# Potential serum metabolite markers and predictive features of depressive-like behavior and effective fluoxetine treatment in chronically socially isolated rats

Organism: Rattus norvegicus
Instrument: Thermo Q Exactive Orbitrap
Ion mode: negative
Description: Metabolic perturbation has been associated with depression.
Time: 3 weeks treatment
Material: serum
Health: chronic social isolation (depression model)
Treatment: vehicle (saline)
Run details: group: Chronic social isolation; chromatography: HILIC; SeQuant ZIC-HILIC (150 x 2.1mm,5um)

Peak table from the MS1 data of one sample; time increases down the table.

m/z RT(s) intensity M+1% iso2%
140.9875 411 2.1e5 - -
776.5598 411 1.8e5 42 -
746.5134 411 1.7e5 - -
341.1200 411 1.2e5 - -
203.0376 411 1.2e5 9 -
804.5918 411 7.6e4 - -
806.6069 411 6.5e4 - -
238.0757 411 3.8e4 - -
314.1012 411 1.9e4 - -
219.0323 411 1.6e4 - -
126.0321 411 9.3e3 - -
278.1244 414 4.2e5 11 -
750.5448 414 3.6e5 50 14
722.5135 414 1.7e5 - -
233.1549 414 1.4e4 - -
154.9671 414 7.5e3 - -
173.9983 418 3.2e5 16 -
766.5400 418 2.6e5 50 -
883.5348 418 2.4e5 44 -
871.5346 418 2.2e5 62 18
214.9745 418 2.1e5 16 -
445.0775 418 1.5e5 - -
98.3983 418 1.3e5 - -
268.0376 418 1.1e5 - -
158.0832 418 9.8e4 - -
657.2547 418 9.2e4 - -
881.5186 418 6.7e4 - -
338.0880 418 6.3e4 - -
764.5241 418 5.9e4 - -
179.0028 418 5.8e4 - -
349.0023 418 5.4e4 - -
98.5098 418 4.8e4 - -
201.0233 418 4.0e4 - -
373.0345 418 3.3e4 - -
284.1380 418 2.1e4 - -
394.1535 418 1.3e4 - -
557.2886 418 1.3e4 - -
164.0520 418 8.2e3 - -
738.5084 421 1.4e5 41 -
428.9589 421 1.1e5 - -
89.0151 421 4.6e4 - -
302.0340 421 4.5e4 - -
780.5889 421 3.6e4 43 -
724.5255 421 3.3e4 - -
295.0126 421 2.9e4 - -
254.0726 421 1.5e4 - -
740.5227 425 9.3e4 48 -
268.9971 425 5.7e4 - -
507.2725 425 5.0e4 - -
847.5349 425 4.7e4 - -
509.2886 425 3.6e4 - -
206.9973 425 2.5e4 - -
726.5445 425 2.1e4 - -
141.0219 425 7.0e3 - -
742.5396 428 3.6e5 44 20
129.0570 428 3.5e5 - -
714.5084 428 3.1e5 44 26
807.5035 428 1.6e5 41 -
246.1095 428 1.0e5 - -
873.5120 428 8.4e4 56 -
276.0545 428 5.8e4 - -
483.2726 428 4.8e4 - -
728.5601 428 3.6e4 - -
700.5286 428 2.8e4 - -
819.5033 428 2.0e4 - -
214.9844 428 1.6e4 - -
165.0566 428 1.5e4 - -
822.5235 428 1.0e4 - -
263.0229 431 2.6e5 - -
277.1555 431 1.1e5 - -
809.5181 431 9.1e4 55 -
762.5088 431 7.8e4 48 -
293.1756 431 6.3e4 28 -
849.5133 431 4.8e4 - -
89.0154 431 4.6e4 - -
162.0418 431 4.2e4 - -
186.0463 431 4.1e4 - -
311.0773 431 4.0e4 - -
877.5441 431 4.0e4 - -
101.0617 431 3.2e4 - -
756.5915 431 3.1e4 - -
180.8797 431 2.7e4 - -
728.5236 431 2.2e4 - -
752.5249 431 1.6e4 - -
193.0360 431 1.6e4 - -
808.6220 431 1.5e4 - -
782.5343 431 1.5e4 - -
171.9479 431 1.4e4 - -
823.5326 431 1.2e4 - -
209.0952 431 1.1e4 - -
123.0213 431 8.0e3 - -
77.0157 431 7.8e3 - -
264.0546 435 2.5e5 - -
132.8690 435 2.2e5 - -
89.0026 435 9.5e4 - -
169.0185 435 6.4e4 - -
195.0516 435 6.3e4 - -
233.0127 435 5.0e4 - -
332.0443 435 4.6e4 - -
373.0920 435 2.9e4 - -
